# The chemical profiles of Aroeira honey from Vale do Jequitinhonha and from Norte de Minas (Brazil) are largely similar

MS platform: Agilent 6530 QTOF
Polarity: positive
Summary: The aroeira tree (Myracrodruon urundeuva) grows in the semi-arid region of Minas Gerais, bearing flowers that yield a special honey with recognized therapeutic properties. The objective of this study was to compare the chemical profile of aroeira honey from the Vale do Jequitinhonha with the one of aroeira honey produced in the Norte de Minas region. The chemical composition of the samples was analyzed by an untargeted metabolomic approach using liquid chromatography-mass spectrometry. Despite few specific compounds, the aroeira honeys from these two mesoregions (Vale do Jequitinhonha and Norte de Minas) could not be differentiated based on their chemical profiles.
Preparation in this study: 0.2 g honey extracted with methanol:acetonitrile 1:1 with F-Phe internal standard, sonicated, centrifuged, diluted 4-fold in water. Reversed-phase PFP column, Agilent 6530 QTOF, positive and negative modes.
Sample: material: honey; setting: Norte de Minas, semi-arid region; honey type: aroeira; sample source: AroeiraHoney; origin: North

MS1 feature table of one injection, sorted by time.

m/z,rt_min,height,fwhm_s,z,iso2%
399.124,9.42,1.2e3,5,-,-
109.065,9.42,1.2e3,5,-,-
156.079,9.42,1.1e3,7,-,-
227.126,9.42,1.1e3,3,-,-
157.085,9.42,1.1e3,6,-,-
371.229,9.42,2.9e3,4,1,-
257.166,9.42,2.4e3,4,-,-
343.138,9.42,2.2e3,7,-,-
208.113,9.42,2.1e3,3,-,-
388.254,9.42,1.7e3,4,-,-
375.162,9.42,1.6e3,6,-,-
282.101,9.42,1.3e3,7,-,-
179.072,9.42,1.1e3,5,-,-
122.971,9.42,1.1e3,13,-,-
261.131,9.43,1.4e3,4,-,-
199.095,9.43,1.3e3,5,-,-
265.026,9.43,1.1e3,4,-,-
217.039,9.43,1.1e3,6,-,-
105.034,9.44,1.2e3,12,-,-
245.137,9.44,1.0e3,3,-,-
122.070,9.45,1.4e3,3,-,-
265.021,9.45,1.4e3,5,-,-
221.078,9.45,1.3e3,7,-,-
201.122,9.45,1.3e3,5,-,-
261.064,9.45,1.2e3,3,-,-
144.104,9.45,1.1e3,4,-,-
273.184,9.45,1.1e3,5,-,-
308.132,9.45,1.1e3,5,-,-
367.128,9.45,1.1e3,3,-,-
290.103,9.46,1.6e3,4,-,-
161.059,9.46,1.4e3,13,-,-
279.161,9.46,1.2e3,12,-,-
325.125,9.46,1.2e3,10,-,-
140.986,9.46,9.9e2,22,-,-
176.071,9.47,2.4e3,4,-,-
335.157,9.47,1.6e3,7,-,-
303.142,9.47,1.3e3,8,-,-
109.068,9.47,1.3e3,7,-,-
283.176,9.47,9.9e2,3,-,-
399.129,9.47,1.0e3,10,-,-
126.949,9.48,1.2e3,23,-,-
223.133,9.48,1.1e3,9,-,-
309.126,9.48,1.0e3,17,-,-
269.129,9.49,3.0e3,5,1,-
455.155,9.49,1.2e3,5,-,-
216.125,9.49,1.1e3,5,-,-
149.096,9.50,1.2e3,17,-,-
441.152,9.50,1.1e3,6,-,-
407.189,9.51,2.8e3,4,-,-
267.120,9.51,1.9e3,4,-,-
349.097,9.51,1.2e3,2,-,-
313.125,9.51,1.1e3,10,-,-
411.154,9.51,1.0e3,4,-,-
204.139,9.52,1.0e3,4,-,-
327.145,9.52,1.0e3,13,-,-
119.087,9.52,9.8e2,10,-,-
186.150,9.53,1.6e3,7,-,-
158.059,9.53,1.3e3,4,-,-
325.128,9.53,1.2e3,7,-,-
126.966,9.53,1.2e3,6,-,-
317.116,9.53,1.2e3,10,-,-
124.991,9.53,1.1e3,12,-,-
250.143,9.53,1.0e3,4,-,-
188.071,9.53,3.3e3,4,-,-
334.109,9.53,2.7e3,21,-,-
274.118,9.53,2.0e3,3,-,-
265.025,9.53,1.5e3,6,-,-
337.091,9.54,2.0e3,8,-,-
393.208,9.54,1.5e3,3,-,-
138.965,9.55,1.0e3,11,-,-
476.179,9.55,9.9e2,8,-,-
473.192,9.56,2.2e3,9,-,-
321.096,9.57,2.9e3,8,-,-
109.066,9.57,2.6e3,5,-,-
153.090,9.57,1.0e3,4,-,-
347.126,9.58,2.6e3,4,-,-
152.071,9.58,2.4e3,4,-,-
307.081,9.58,1.2e3,6,-,-
116.050,9.58,1.2e3,6,-,-
239.128,9.58,1.1e3,6,-,-
323.112,9.58,3.3e3,5,1,-
381.116,9.58,2.4e3,5,-,-
135.081,9.58,1.3e3,7,-,-
421.167,9.58,1.2e3,5,-,-
195.091,9.58,1.2e3,4,-,-
172.041,9.58,1.1e3,5,-,-
313.119,9.58,1.1e3,6,-,-
104.106,9.58,1.0e3,6,-,-
389.177,9.59,3.0e3,6,-,-
303.141,9.59,1.9e3,5,-,-
179.069,9.59,1.4e3,5,-,-
195.087,9.59,1.4e3,6,-,-
162.054,9.59,1.4e3,5,-,-
349.099,9.60,1.5e3,12,-,-
234.148,9.60,1.4e3,3,-,-
217.106,9.60,1.3e3,10,-,-
216.124,9.60,1.1e3,9,-,-
129.102,9.61,1.9e3,26,-,-
126.968,9.61,1.5e3,12,-,-
441.297,9.61,1.3e3,8,-,-
